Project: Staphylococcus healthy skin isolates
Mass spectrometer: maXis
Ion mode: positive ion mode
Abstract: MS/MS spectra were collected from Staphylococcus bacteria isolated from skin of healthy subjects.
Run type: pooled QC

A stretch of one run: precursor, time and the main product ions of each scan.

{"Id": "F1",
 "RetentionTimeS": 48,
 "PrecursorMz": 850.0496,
 "data": [[216.957, 5], [236.957, 6], [317.936, 6], [319.932, 5], [336.910, 5], [431.949, 8], [451.955, 10], [523.941, 6], [523.968, 7], [635.975, 6], [655.979, 8], [675.987, 16], [677.019, 6], [807.828, 6], [808.001, 100], [809.017, 15], [810.005, 5], [850.058, 48]]}

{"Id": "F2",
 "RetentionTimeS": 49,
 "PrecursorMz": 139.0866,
 "data": [[95.978, 16], [109.076, 25], [121.068, 12], [139.084, 100]]}

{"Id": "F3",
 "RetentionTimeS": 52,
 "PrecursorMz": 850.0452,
 "data": [[225.926, 5], [289.931, 4], [297.926, 4], [299.925, 4], [320.921, 4], [431.970, 4], [451.966, 7], [452.946, 4], [523.960, 5], [543.943, 7], [584.923, 4], [655.981, 7], [675.981, 18], [695.969, 5], [765.961, 4], [808.001, 100], [809.000, 15], [850.047, 37]]}

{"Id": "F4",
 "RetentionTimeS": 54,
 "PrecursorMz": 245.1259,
 "data": [[86.066, 19], [136.928, 6], [154.071, 13], [198.151, 11], [221.029, 5], [222.024, 10], [245.125, 100]]}

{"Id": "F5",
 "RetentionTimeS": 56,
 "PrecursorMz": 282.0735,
 "data": [[134.900, 10], [182.053, 27], [238.081, 100], [239.071, 31], [251.150, 31], [257.868, 26], [258.008, 12], [274.135, 27]]}

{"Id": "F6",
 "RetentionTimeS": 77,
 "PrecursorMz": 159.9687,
 "data": [[96.938, 78], [101.060, 68], [114.089, 100], [118.066, 83], [153.986, 95]]}

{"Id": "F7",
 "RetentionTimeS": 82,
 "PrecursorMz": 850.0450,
 "data": [[175.972, 3], [236.948, 3], [246.921, 4], [251.086, 3], [277.948, 4], [317.926, 4], [328.976, 3], [416.924, 3], [431.960, 4], [439.980, 3], [544.965, 3], [563.958, 5], [655.979, 3], [675.984, 11], [807.826, 5], [808.003, 100], [809.004, 13], [850.041, 47]]}

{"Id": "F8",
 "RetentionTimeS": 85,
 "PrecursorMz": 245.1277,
 "data": [[172.040, 15], [189.029, 22], [203.033, 15], [227.138, 32], [243.112, 5], [245.129, 100]]}

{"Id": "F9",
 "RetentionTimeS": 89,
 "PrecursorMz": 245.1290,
 "data": [[113.057, 8], [120.070, 12], [172.111, 19], [203.031, 23], [226.196, 7], [227.117, 4], [245.127, 100]]}

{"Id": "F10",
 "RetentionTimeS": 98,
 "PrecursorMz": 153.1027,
 "data": [[135.100, 19], [153.106, 100]]}

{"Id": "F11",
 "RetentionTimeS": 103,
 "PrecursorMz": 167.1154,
 "data": [[125.991, 81], [137.096, 100], [162.004, 24]]}

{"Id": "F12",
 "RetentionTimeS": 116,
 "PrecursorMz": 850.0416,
 "data": [[173.988, 8], [246.974, 5], [342.947, 5], [360.927, 5], [471.964, 4], [495.977, 5], [524.955, 4], [543.948, 8], [635.982, 6], [675.850, 7], [675.977, 18], [694.964, 4], [807.862, 13], [807.992, 100], [808.936, 16], [808.988, 16], [810.016, 6], [850.038, 45]]}

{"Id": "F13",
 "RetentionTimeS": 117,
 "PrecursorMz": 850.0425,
 "data": [[227.912, 5], [228.909, 6], [246.921, 6], [256.954, 5], [317.939, 5], [319.943, 6], [369.945, 5], [431.932, 5], [451.932, 5], [543.959, 7], [563.951, 9], [583.969, 5], [675.976, 9], [807.888, 10], [807.999, 100], [808.938, 7], [809.003, 20], [850.049, 51]]}

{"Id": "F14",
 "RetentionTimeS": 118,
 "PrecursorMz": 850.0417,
 "data": [[319.932, 9], [359.950, 6], [389.955, 5], [411.944, 6], [431.949, 4], [523.954, 4], [543.959, 6], [583.985, 5], [635.970, 6], [655.950, 5], [655.988, 4], [675.977, 14], [807.725, 6], [807.899, 12], [807.998, 100], [808.940, 9], [809.015, 23], [850.051, 32]]}

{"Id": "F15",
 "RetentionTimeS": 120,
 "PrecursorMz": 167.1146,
 "data": [[112.097, 14], [139.123, 11], [150.092, 20], [167.116, 100]]}

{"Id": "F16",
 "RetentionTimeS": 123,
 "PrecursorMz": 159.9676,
 "data": [[114.094, 100], [118.062, 46], [142.007, 78], [143.018, 57]]}

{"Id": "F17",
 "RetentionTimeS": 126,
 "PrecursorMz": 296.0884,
 "data": [[86.089, 12], [110.980, 9], [133.103, 5], [185.082, 7], [197.132, 14], [200.063, 9], [221.100, 6], [236.018, 5], [236.072, 35], [237.077, 6], [243.062, 6], [248.994, 15], [268.098, 9], [271.059, 6], [296.092, 100]]}

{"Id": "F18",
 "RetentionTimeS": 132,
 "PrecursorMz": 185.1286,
 "data": [[107.084, 12], [156.078, 19], [165.129, 20], [185.129, 100]]}

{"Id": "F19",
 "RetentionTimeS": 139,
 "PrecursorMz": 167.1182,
 "data": [[161.988, 16], [167.118, 100]]}

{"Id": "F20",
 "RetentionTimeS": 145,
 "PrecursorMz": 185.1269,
 "data": [[86.100, 30], [157.086, 13], [159.152, 5], [160.976, 20], [185.130, 100]]}

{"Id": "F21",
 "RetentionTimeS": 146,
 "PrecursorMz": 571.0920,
 "data": [[279.093, 6], [293.013, 29], [301.072, 100], [302.073, 18], [303.068, 5], [344.995, 2]]}

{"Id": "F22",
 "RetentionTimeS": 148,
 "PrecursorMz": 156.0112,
 "data": [[92.039, 13], [108.044, 78], [112.076, 9], [113.963, 9], [156.012, 100]]}

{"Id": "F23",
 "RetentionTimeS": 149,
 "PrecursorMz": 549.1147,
 "data": [[157.009, 4], [175.114, 4], [186.032, 8], [204.017, 6], [204.041, 16], [204.978, 2], [205.042, 3], [211.119, 3], [213.114, 3], [278.986, 3], [279.090, 100], [280.089, 25], [281.091, 10], [293.013, 3], [331.109, 3], [371.033, 2], [444.952, 3], [508.002, 3]]}

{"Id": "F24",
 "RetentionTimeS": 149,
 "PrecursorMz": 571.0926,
 "data": [[226.020, 8], [245.929, 4], [293.008, 28], [301.068, 100], [302.033, 10], [302.073, 25], [303.028, 7], [303.052, 5], [305.174, 4], [363.021, 6], [365.014, 5], [529.980, 4], [533.057, 5], [535.100, 4]]}

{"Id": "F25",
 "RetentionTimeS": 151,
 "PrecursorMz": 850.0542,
 "data": [[175.985, 5], [227.930, 7], [247.007, 6], [247.940, 6], [293.011, 4], [348.973, 5], [432.934, 5], [451.955, 4], [471.958, 4], [543.956, 6], [563.970, 7], [655.974, 6], [675.987, 7], [807.904, 4], [808.000, 100], [809.002, 15], [809.988, 7], [850.051, 36]]}

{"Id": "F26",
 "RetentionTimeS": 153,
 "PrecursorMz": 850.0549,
 "data": [[175.993, 4], [227.009, 7], [227.925, 9], [245.927, 9], [288.004, 4], [299.916, 6], [302.001, 5], [319.931, 16], [359.946, 7], [543.948, 5], [563.971, 4], [675.983, 14], [807.518, 4], [807.849, 6], [807.993, 100], [808.979, 10], [809.011, 12], [850.049, 32]]}

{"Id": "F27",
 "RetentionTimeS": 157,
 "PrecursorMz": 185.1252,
 "data": [[97.993, 17], [113.073, 14], [170.965, 13], [181.067, 11], [181.956, 16], [185.125, 100]]}

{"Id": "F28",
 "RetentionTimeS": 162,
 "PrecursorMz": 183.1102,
 "data": [[86.049, 18], [97.970, 31], [132.900, 6], [141.924, 20], [148.971, 12], [155.050, 12], [159.942, 15], [159.979, 40], [166.099, 24], [179.960, 21], [183.112, 100]]}

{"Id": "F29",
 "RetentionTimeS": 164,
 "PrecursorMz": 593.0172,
 "data": [[285.025, 2], [307.002, 100], [308.006, 13], [308.997, 39], [309.996, 5], [348.036, 2]]}

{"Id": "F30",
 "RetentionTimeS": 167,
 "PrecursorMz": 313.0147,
 "data": [[83.086, 9], [120.028, 1], [148.046, 6], [183.035, 6], [184.005, 23], [185.068, 4], [186.004, 6], [211.140, 4], [248.026, 5], [272.062, 5], [289.059, 5], [293.951, 2], [311.229, 4], [313.014, 100]]}

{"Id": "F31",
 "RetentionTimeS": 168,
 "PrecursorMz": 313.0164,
 "data": [[132.022, 12], [148.054, 6], [183.079, 7], [184.005, 37], [256.089, 10], [271.097, 7], [285.102, 14], [292.035, 14], [293.249, 5], [311.098, 5], [313.014, 100]]}

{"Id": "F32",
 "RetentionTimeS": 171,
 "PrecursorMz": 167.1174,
 "data": [[84.963, 29], [123.092, 29], [125.987, 46], [143.999, 31], [161.975, 16], [161.998, 15], [167.115, 100]]}

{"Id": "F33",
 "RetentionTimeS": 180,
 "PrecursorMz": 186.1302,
 "data": [[84.957, 32], [85.070, 24], [89.943, 19], [102.092, 33], [133.972, 18], [138.022, 15], [140.982, 40], [157.993, 25], [161.100, 29], [163.007, 26], [163.077, 25], [163.103, 14], [163.121, 21], [179.983, 20], [183.150, 6], [186.130, 100]]}

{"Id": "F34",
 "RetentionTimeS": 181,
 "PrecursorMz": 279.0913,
 "data": [[108.045, 18], [149.021, 19], [156.011, 17], [193.910, 16], [204.043, 25], [205.082, 18], [219.109, 32], [220.022, 7], [220.117, 10], [223.094, 12], [238.007, 18], [243.097, 12], [279.092, 100]]}

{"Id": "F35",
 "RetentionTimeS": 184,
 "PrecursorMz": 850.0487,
 "data": [[173.043, 4], [227.923, 10], [236.953, 7], [298.906, 4], [299.921, 4], [319.933, 6], [431.960, 5], [451.942, 4], [543.987, 5], [563.972, 4], [655.970, 4], [675.981, 10], [676.981, 4], [807.837, 4], [807.994, 100], [808.956, 14], [809.007, 26], [850.054, 29]]}

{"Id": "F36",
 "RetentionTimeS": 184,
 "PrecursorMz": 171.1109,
 "data": [[170.038, 18], [171.110, 100]]}

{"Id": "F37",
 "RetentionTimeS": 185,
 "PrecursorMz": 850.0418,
 "data": [[228.912, 5], [234.930, 4], [248.912, 4], [291.935, 5], [320.909, 8], [452.942, 4], [523.955, 5], [543.949, 4], [563.972, 4], [675.975, 11], [693.988, 5], [695.991, 4], [807.904, 8], [808.000, 100], [808.980, 11], [809.015, 10], [810.004, 7], [850.047, 30]]}

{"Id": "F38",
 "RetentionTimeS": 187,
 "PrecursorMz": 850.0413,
 "data": [[227.924, 9], [245.925, 5], [248.907, 5], [331.955, 4], [359.932, 5], [451.958, 5], [452.930, 4], [471.955, 4], [543.957, 5], [563.960, 5], [583.965, 4], [675.971, 15], [807.841, 8], [807.904, 7], [808.000, 100], [808.940, 6], [809.005, 20], [850.049, 34]]}

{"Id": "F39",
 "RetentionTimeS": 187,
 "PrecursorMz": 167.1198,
 "data": [[125.084, 17], [125.989, 100], [139.114, 45], [144.001, 89], [161.998, 75]]}

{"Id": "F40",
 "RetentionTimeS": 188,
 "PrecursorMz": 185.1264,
 "data": [[114.085, 3], [129.054, 10], [132.964, 13], [146.957, 10], [163.117, 12], [165.142, 12], [181.127, 10], [185.123, 100]]}

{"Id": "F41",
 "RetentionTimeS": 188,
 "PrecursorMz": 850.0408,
 "data": [[324.939, 7], [451.950, 7], [461.990, 8], [563.892, 6], [563.960, 16], [583.971, 7], [655.960, 7], [655.994, 15], [675.956, 10], [675.992, 14], [676.993, 8], [695.988, 7], [807.875, 15], [807.999, 100], [808.975, 19], [809.016, 19], [809.998, 7], [850.046, 48]]}

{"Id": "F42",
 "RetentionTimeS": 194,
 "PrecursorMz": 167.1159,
 "data": [[84.958, 30], [120.082, 26], [125.967, 23], [143.992, 33], [167.117, 100]]}

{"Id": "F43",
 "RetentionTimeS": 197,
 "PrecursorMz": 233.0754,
 "data": [[143.035, 16], [165.043, 14], [187.031, 11], [211.134, 4], [233.074, 100]]}

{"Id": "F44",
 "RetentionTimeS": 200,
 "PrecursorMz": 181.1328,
 "data": [[125.961, 26], [136.005, 19], [149.067, 8], [152.094, 31], [154.143, 13], [159.936, 19], [159.969, 20], [165.106, 19], [176.976, 18], [181.132, 100]]}

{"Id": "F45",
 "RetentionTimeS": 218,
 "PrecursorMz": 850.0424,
 "data": [[138.052, 5], [193.092, 4], [245.927, 5], [247.935, 5], [295.016, 5], [299.926, 5], [319.943, 4], [339.938, 6], [451.962, 5], [503.154, 5], [523.937, 5], [543.972, 7], [563.966, 5], [675.999, 10], [676.990, 5], [808.002, 100], [809.002, 17], [850.046, 43]]}

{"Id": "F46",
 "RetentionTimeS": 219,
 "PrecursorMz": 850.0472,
 "data": [[233.129, 7], [245.146, 6], [245.939, 11], [246.995, 6], [319.931, 10], [340.899, 7], [419.984, 8], [543.956, 6], [563.979, 8], [655.980, 9], [675.982, 15], [676.966, 12], [695.970, 6], [807.885, 8], [808.003, 100], [808.993, 24], [809.884, 7], [850.037, 29]]}

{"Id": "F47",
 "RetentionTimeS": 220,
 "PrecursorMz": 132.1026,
 "data": [[86.098, 23], [104.047, 5], [132.104, 100]]}

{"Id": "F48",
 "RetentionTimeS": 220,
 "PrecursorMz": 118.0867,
 "data": [[101.019, 11], [118.089, 100]]}

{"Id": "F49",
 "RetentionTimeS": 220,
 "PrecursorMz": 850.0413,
 "data": [[228.929, 6], [255.006, 5], [258.964, 5], [299.928, 8], [319.932, 7], [320.924, 6], [339.925, 5], [503.966, 6], [523.960, 5], [543.959, 6], [675.973, 17], [675.991, 17], [693.974, 6], [807.742, 8], [808.003, 100], [809.002, 20], [809.999, 6], [850.043, 27]]}

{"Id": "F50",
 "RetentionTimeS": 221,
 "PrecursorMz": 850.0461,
 "data": [[222.077, 4], [234.963, 4], [236.956, 5], [246.921, 7], [271.929, 5], [294.726, 5], [319.934, 4], [328.921, 4], [411.948, 5], [432.848, 4], [451.930, 4], [583.979, 4], [675.991, 11], [807.880, 8], [808.006, 100], [809.015, 15], [810.015, 6], [850.037, 52]]}

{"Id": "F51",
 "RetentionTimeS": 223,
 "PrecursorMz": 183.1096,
 "data": [[88.937, 46], [107.954, 45], [131.974, 50], [159.968, 100], [164.034, 41]]}

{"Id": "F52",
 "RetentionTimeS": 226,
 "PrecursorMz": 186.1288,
 "data": [[86.097, 15], [109.060, 13], [145.107, 13], [163.111, 100], [164.117, 11], [165.094, 12], [167.052, 11], [169.083, 7], [181.124, 14], [182.129, 18], [186.132, 19]]}

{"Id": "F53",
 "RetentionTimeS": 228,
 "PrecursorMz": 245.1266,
 "data": [[171.090, 8], [218.137, 16], [229.069, 16], [245.126, 100]]}

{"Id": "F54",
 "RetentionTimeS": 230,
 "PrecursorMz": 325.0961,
 "data": [[97.106, 16], [142.070, 18], [156.020, 15], [170.069, 8], [171.083, 11], [214.002, 13], [218.979, 15], [285.122, 9], [285.279, 9], [297.057, 8], [302.129, 20], [309.074, 8], [321.073, 9], [325.098, 100]]}

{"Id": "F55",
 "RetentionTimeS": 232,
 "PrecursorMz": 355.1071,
 "data": [[168.078, 9], [186.060, 10], [197.132, 10], [211.148, 9], [230.918, 9], [231.043, 9], [243.100, 18], [257.049, 11], [259.117, 86], [305.067, 89], [306.074, 21], [307.070, 10], [322.953, 9], [323.081, 100], [324.080, 25], [325.086, 15], [353.254, 12], [355.109, 11]]}

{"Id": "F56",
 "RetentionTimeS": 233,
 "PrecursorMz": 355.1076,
 "data": [[167.023, 9], [173.063, 15], [179.802, 9], [185.057, 10], [186.064, 9], [199.065, 12], [205.088, 10], [242.082, 9], [243.082, 27], [244.094, 27], [257.110, 9], [259.117, 89], [289.104, 13], [305.068, 88], [308.071, 10], [323.029, 12], [323.078, 100], [324.079, 19]]}

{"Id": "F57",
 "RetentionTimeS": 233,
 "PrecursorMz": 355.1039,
 "data": [[197.134, 14], [213.084, 17], [223.019, 14], [235.072, 22], [256.043, 15], [259.120, 60], [289.116, 16], [305.034, 15], [305.062, 48], [306.074, 20], [309.058, 23], [323.021, 18], [323.077, 100], [324.664, 23], [325.056, 14], [352.074, 13], [353.307, 20], [355.100, 23]]}

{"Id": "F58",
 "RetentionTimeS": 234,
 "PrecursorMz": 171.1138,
 "data": [[156.106, 100], [168.028, 79]]}

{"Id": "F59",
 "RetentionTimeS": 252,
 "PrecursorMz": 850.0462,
 "data": [[175.990, 7], [214.967, 5], [257.983, 4], [313.022, 4], [319.925, 7], [320.921, 4], [359.937, 7], [431.951, 4], [441.995, 4], [501.003, 5], [543.960, 9], [563.955, 5], [675.977, 13], [807.828, 7], [807.896, 4], [807.997, 100], [808.997, 31], [850.037, 23]]}

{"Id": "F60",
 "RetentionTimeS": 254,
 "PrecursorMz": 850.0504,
 "data": [[149.947, 5], [153.010, 7], [227.925, 11], [319.950, 7], [359.945, 8], [389.992, 6], [431.954, 6], [452.780, 5], [481.983, 7], [543.952, 11], [635.967, 7], [655.958, 6], [675.961, 10], [676.001, 14], [807.887, 16], [808.000, 100], [808.996, 24], [850.043, 58]]}
